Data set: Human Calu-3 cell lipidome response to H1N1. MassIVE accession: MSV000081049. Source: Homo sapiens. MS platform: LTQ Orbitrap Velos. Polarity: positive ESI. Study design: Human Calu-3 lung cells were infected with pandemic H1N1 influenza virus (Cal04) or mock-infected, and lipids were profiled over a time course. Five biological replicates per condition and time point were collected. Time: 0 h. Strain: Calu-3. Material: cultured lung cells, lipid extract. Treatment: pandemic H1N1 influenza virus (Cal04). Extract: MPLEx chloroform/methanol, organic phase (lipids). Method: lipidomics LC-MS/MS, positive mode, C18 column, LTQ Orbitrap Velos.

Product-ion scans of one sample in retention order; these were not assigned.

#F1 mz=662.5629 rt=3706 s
abundant, over 25%	193.1965 248.2013 265.2789 266.2679 322.3802 341.3363 607.8135 615.5820 644.8232
less abundant, 5 to 25%	237.0748 269.2744 298.1813 321.2936 379.3496 392.4760 588.6840 591.3860 598.6731 626.7091 627.9891 645.5499 656.0368

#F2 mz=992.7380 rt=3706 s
abundant, over 25%	933.6864 934.6865
less abundant, 5 to 25%	329.0916 388.0986 389.1526 390.0619 432.3200 621.5461 652.5118 657.8553 763.0892 844.7030 974.9048
low abundance, up to 5%	782.6205 792.8634 809.6732 982.9536

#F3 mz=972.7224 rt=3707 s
abundant, over 25%	630.6904 648.7158 810.7717
less abundant, 5 to 25%	618.6925 632.7133 792.8103
low abundance, up to 5%	264.2672

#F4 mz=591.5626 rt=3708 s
abundant, over 25%	155.1159 183.1924 265.2267 281.3211 291.2515 309.1466 323.3660 351.3833 561.4292 573.6973
less abundant, 5 to 25%	137.1504 309.9756 325.1783 327.1864 335.4131 341.2505 349.3775 392.2950 443.4131 530.6255 544.6240 567.1946

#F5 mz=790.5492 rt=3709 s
abundant, over 25%	184.0486 605.6694
less abundant, 5 to 25%	185.0695 186.0792 731.6550 747.6509 772.8413
low abundance, up to 5%	352.3278 649.5518 692.6462

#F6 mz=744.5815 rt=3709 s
abundant, over 25%	184.0708
less abundant, 5 to 25%	339.2848 367.3158 603.5259

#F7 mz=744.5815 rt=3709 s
abundant, over 25%	184.0053 684.5581
less abundant, 5 to 25%	238.1454 473.2921 683.7335 736.3145
low abundance, up to 5%	474.3580

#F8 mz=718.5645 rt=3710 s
abundant, over 25%	184.0967 674.8812
less abundant, 5 to 25%	265.1869 303.6956 349.3310 378.4152 464.3705 478.3109 480.5660 638.9849 659.6339 661.6383 701.6283 703.1501

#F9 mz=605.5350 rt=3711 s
abundant, over 25%	95.0844 97.1000 109.0998 121.0996 135.1150
less abundant, 5 to 25%	93.0688 94.0722 96.0876 98.1033 107.0843 108.0876 110.1031 111.1154 122.1028 123.1153 136.1184 137.1304 149.1305 150.1337 163.1458 265.2490 605.5383

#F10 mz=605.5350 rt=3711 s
abundant, over 25%	265.2353 267.3011 321.2539
less abundant, 5 to 25%	135.1404 149.0894 151.1622 247.2541 266.2964 322.3044 323.3057 340.3751 341.2868 513.7946 531.5923 549.6050 587.6280
low abundance, up to 5%	137.0788 163.1625 248.3032 285.3109

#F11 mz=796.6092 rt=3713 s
abundant, over 25%	616.6656 634.6704 737.7170
less abundant, 5 to 25%	604.6800 618.6966

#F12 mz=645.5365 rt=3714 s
abundant, over 25%	189.1611 203.1764 204.1797 269.2227 270.2258 287.2329 288.2364 341.3006 342.3041
less abundant, 5 to 25%	95.0844 119.0841 121.0996 133.0995 171.1146 175.1457 176.1490 185.1297 190.1641 259.2385 260.2422 361.2692 362.2720

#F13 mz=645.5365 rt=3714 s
abundant, over 25%	287.2366 288.1905 341.3476 342.3492 628.6036
less abundant, 5 to 25%	203.0903 269.2277 270.2517 343.3185 361.3273 362.3329
low abundance, up to 5%	189.1323 204.1591 259.2366 344.3638 572.5835 629.6005

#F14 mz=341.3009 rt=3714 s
abundant, over 25%	267.2243 285.2863
less abundant, 5 to 25%	95.1257 109.0500 111.0730 123.0693 137.0924 151.1383 249.2404
low abundance, up to 5%	83.0655

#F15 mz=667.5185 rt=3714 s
abundant, over 25%	341.3004 667.5182
less abundant, 5 to 25%	95.0843 311.2899 327.1698 327.2247 361.2693 383.2502
low abundance, up to 5%	93.0689 97.1001 109.0996 119.0840 121.0997 123.1146 133.0997 203.1763 283.2592 285.2752 299.1763 312.2934 345.1799 363.2820

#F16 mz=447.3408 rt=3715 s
abundant, over 25%	149.0212 349.3610 447.3349
less abundant, 5 to 25%	167.0305 184.0706
low abundance, up to 5%	140.1121

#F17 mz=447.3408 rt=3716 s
abundant, over 25%	349.4658
low abundance, up to 5%	429.5446

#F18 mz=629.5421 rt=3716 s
abundant, over 25%	313.2484 387.2845 629.5413
less abundant, 5 to 25%	95.0844 109.0998 121.0995 131.0838 135.1150 145.0993 159.1146 173.1302 175.1458 187.1455 201.1609 203.1765 213.1605 215.1764 229.1917 287.2331 295.2382 331.2587 389.3000

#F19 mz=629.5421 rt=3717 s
abundant, over 25%	313.2698 387.3122 389.3088 611.5920
less abundant, 5 to 25%	201.1226 215.2043 229.1457 287.3015 295.2040 331.3131 369.3128 537.6159
low abundance, up to 5%	203.1333 341.3700

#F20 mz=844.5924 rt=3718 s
abundant, over 25%	184.0706
less abundant, 5 to 25%	146.9796 185.0741 385.2682 659.5871 661.5425 785.5352

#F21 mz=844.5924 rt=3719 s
abundant, over 25%	785.7501 801.7512
less abundant, 5 to 25%	367.2029 399.3250 441.3687 478.1732 497.5131 506.3567 576.2834 593.3085 641.6930 659.5824 721.5443 725.4818 746.5999 757.6885 784.4718 786.9392 788.3110 789.4816 808.4221
low abundance, up to 5%	639.6383

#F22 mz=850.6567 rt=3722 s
abundant, over 25%	183.9763
less abundant, 5 to 25%	510.2763 791.5614
low abundance, up to 5%	709.8281

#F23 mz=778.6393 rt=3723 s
abundant, over 25%	120.9645 184.0707 185.0741 186.0751
less abundant, 5 to 25%	95.0844 97.0635 121.0996 124.9982 135.1149 164.0060 187.0790 307.2949
low abundance, up to 5%	93.0688 109.0998 145.9953 176.9890 467.2469

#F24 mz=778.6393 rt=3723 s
abundant, over 25%	735.5797
less abundant, 5 to 25%	184.0824 185.0870 186.0362 637.7068 654.8052 655.6499 760.6040
low abundance, up to 5%	414.3735 615.8259

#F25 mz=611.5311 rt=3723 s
abundant, over 25%	355.0652 356.0659 611.5300
less abundant, 5 to 25%	95.0844 97.1000 109.0998 111.1156 121.0996 149.0425 221.0814 283.2596 287.2331 295.2382 299.0564 313.2485 416.0290 499.2338
low abundance, up to 5%	222.0812 269.2220 281.0471 284.2639 285.0051

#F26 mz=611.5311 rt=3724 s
abundant, over 25%	225.2266 269.2626 281.1917 283.2332 287.1990 295.1939 355.0801 356.0431 369.2355 553.5837 593.4598
less abundant, 5 to 25%	263.3234 289.2880 295.7983 299.2770 327.2801 343.2003 351.2220 371.3320 379.2436 537.4860 555.4251

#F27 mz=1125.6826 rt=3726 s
abundant, over 25%	899.4902 955.5654 1011.6482 1067.7300
less abundant, 5 to 25%	843.4457 1012.5104 1108.0562

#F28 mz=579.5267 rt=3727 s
abundant, over 25%	95.0844 266.2804 267.2838 312.3220
less abundant, 5 to 25%	97.1000 107.0841 109.0998 111.1152 121.0995 123.1154 135.1150 149.1303 296.2914 310.3063 313.3259 561.5688
low abundance, up to 5%	96.0879 137.1306

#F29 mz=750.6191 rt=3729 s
abundant, over 25%	184.0566 185.0228
less abundant, 5 to 25%	186.0176
low abundance, up to 5%	626.7153

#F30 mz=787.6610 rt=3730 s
abundant, over 25%	731.3009
less abundant, 5 to 25%	184.0932 663.4905 675.2977 732.2664

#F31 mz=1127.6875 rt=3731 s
abundant, over 25%	901.5782 957.6769 1012.9855 1013.6564 1067.9564 1069.7307
less abundant, 5 to 25%	774.6594 788.3892 900.5634 956.5787 1011.8000 1068.8846 1109.4683
low abundance, up to 5%	733.8888 845.5361

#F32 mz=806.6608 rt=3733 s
abundant, over 25%	184.0705 361.2693 387.2840
less abundant, 5 to 25%	91.0528 95.0843 104.1061 107.0839 121.0991 146.9796 164.0057 185.0736 186.0755 264.2657 278.2800 322.3411 348.3582 420.3178 446.3336 464.3390 492.3725 763.5427 806.6727

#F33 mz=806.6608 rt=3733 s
abundant, over 25%	387.2728 420.3191 446.3160 492.4031 763.6527 788.6627
less abundant, 5 to 25%	361.3187 392.2827 464.3590 493.4944 591.6613 592.6062 626.6835 665.5881 747.6001 777.2493
low abundance, up to 5%	415.3459 448.4107 748.7402

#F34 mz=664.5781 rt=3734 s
abundant, over 25%	309.3735 311.3364 608.5129 646.6619
less abundant, 5 to 25%	351.2335 380.3576 552.3088 604.7494 607.5056 647.5220
low abundance, up to 5%	184.0499 295.2892 609.5412

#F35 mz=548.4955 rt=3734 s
abundant, over 25%	107.0477 149.0576
less abundant, 5 to 25%	163.1095 167.0680 305.1336 306.1380
low abundance, up to 5%	205.1202

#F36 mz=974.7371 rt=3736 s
abundant, over 25%	632.6460 956.8323
less abundant, 5 to 25%	649.8151 650.7053 812.7366 914.6034
low abundance, up to 5%	916.8474

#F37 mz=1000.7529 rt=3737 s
abundant, over 25%	94.9260 184.0698 212.1085 214.0819 236.8997 264.2635 292.2957 313.0378 317.3243 326.8271 330.9566 352.4266 388.0273 390.0296 448.9673 468.0434 565.8422 705.6174 793.1320 868.7941

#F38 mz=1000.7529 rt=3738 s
abundant, over 25%	658.6794 982.1935 982.8256
less abundant, 5 to 25%	392.3142 410.0630 657.6913 674.5210 675.8827 676.8722 716.6096 717.4799 747.9963 761.4674 796.8422 820.9207 837.6654 882.5049 912.1354 940.7375 941.6946 963.4735 983.6371

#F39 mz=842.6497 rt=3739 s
abundant, over 25%	184.0329 787.3986
less abundant, 5 to 25%	464.4489 719.6573 783.5809
low abundance, up to 5%	532.5201 591.6110

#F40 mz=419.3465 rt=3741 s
abundant, over 25%	106.9712 149.0213 167.0881 322.3756
less abundant, 5 to 25%	187.0858 321.3111
low abundance, up to 5%	253.1999 401.4026

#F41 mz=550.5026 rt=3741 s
abundant, over 25%	495.3986
less abundant, 5 to 25%	184.1472

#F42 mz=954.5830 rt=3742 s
abundant, over 25%	264.3124 612.7695 614.8917 630.8332 770.7323 936.0787 937.0096
less abundant, 5 to 25%	491.4919 554.6262 589.6099 606.1609 614.2574 632.7490 752.7681 834.5378 867.1208 870.7848 872.9572 894.5350 896.9531 908.7565 911.6646

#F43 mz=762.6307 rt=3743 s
abundant, over 25%	184.0018 322.4006
less abundant, 5 to 25%	185.0569 186.0294 323.1793 475.2271 568.1036 617.6546 638.6136 639.7563 744.7090

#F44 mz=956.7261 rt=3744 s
abundant, over 25%	264.2650
less abundant, 5 to 25%	252.2654 282.2753 616.6306 632.6254

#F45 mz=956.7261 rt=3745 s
abundant, over 25%	264.2535 614.6725 632.6676
less abundant, 5 to 25%	602.6857 616.7021 794.7201
low abundance, up to 5%	368.3805

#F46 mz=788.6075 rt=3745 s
abundant, over 25%	184.0871
less abundant, 5 to 25%	185.0869 665.4728 746.6674
low abundance, up to 5%	504.9574 604.6410 733.0795

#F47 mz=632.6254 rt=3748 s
abundant, over 25%	264.2647
less abundant, 5 to 25%	252.2651 282.2751
low abundance, up to 5%	632.6251

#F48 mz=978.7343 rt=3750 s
abundant, over 25%	796.8441 918.5878 960.0996 960.8500
less abundant, 5 to 25%	306.0828 598.5072 612.4263 614.3945 623.6765 630.7935 634.6038 637.5281 653.6746 670.6232 855.8879 872.9167 891.2372 902.0416 919.8962 941.9938 951.8773
low abundance, up to 5%	668.2874

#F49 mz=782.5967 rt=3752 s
abundant, over 25%	391.3152
less abundant, 5 to 25%	93.0687 95.0843 109.0999 146.9797 184.0705 264.2646 265.2681 294.3112 363.2845 392.2870 599.4871
low abundance, up to 5%	393.3311 577.5042

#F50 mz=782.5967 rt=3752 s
abundant, over 25%	264.2271 265.2278 392.3672 601.6769 602.6310 723.5953
less abundant, 5 to 25%	266.3163 363.2263 391.3724 420.3994 599.6837 600.8229 603.4752 604.6770 619.6926 620.7425 764.6915
low abundance, up to 5%	641.6667

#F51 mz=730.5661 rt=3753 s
abundant, over 25%	339.2847
less abundant, 5 to 25%	95.0844 97.1000 109.0998 121.0996 135.1150 149.1304 184.0707 266.2805 294.3116 367.3157 392.2871
low abundance, up to 5%	107.0841 111.1154 265.2490 364.2563

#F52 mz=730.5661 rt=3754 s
abundant, over 25%	392.3949 537.6754 619.3713 671.6776 675.4315 702.1659 712.7753 721.2838
less abundant, 5 to 25%	265.8583 517.6813

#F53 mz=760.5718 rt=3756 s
abundant, over 25%	184.0255
less abundant, 5 to 25%	478.4655 690.5546
low abundance, up to 5%	519.3372 636.5463 662.6355

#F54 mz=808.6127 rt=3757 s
abundant, over 25%	93.0686 95.0844 109.0998 121.0994 146.9797 184.0705 294.3114 392.2867 417.3304
less abundant, 5 to 25%	91.0532 97.1001 105.0686 107.0842 119.0838 131.0835 133.0997 135.1146 147.1149 264.2647 348.3574 363.2846 808.6194

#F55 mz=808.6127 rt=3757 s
abundant, over 25%	392.3044 417.3176 446.3591 749.6403 790.7465
less abundant, 5 to 25%	418.3103 625.5659 628.6990 646.7755 667.7723
low abundance, up to 5%	294.2749 363.3045

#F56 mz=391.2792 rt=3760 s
abundant, over 25%	294.3445
less abundant, 5 to 25%	121.0541 167.1349 173.1523 195.1340 205.1963 261.3170 279.1325 299.3068 317.2401 373.3241
low abundance, up to 5%	107.1404

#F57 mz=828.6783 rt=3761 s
abundant, over 25%	184.0140 687.8163 785.6478
less abundant, 5 to 25%	185.0327 223.9891 643.7838 685.7046 769.8817 799.2322 810.7845
low abundance, up to 5%	186.0913 442.4875 499.3445

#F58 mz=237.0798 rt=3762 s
abundant, over 25%	116.9666 195.0334
less abundant, 5 to 25%	134.9769

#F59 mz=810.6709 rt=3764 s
abundant, over 25%	630.6451 648.6311
less abundant, 5 to 25%	618.6696 632.6578

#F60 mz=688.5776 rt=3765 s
abundant, over 25%	341.3004
less abundant, 5 to 25%	95.0843 97.1000 109.0998 121.0997 123.1150 131.0841 135.1144 137.1308 145.0986 295.2374 313.2487 387.2838
low abundance, up to 5%	93.0688 133.0988 184.0693

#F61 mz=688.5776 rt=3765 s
abundant, over 25%	265.2375 331.3430 349.3461 350.3928 405.4442
less abundant, 5 to 25%	181.1199 189.1836 321.2582 387.4778 430.1294 433.1434 487.2780 530.1418 547.3683 572.0917 614.6735 629.0479 632.6672 645.3766 669.7876 670.7151 671.6371

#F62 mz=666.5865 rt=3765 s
abundant, over 25%	282.2752 300.2856 648.6191
less abundant, 5 to 25%	264.2648 265.2483 311.2900 318.2957 630.6085
low abundance, up to 5%	309.2738 349.3399

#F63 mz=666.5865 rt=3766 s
abundant, over 25%	648.7089
less abundant, 5 to 25%	311.2690 630.8013 649.5820
low abundance, up to 5%	300.3391
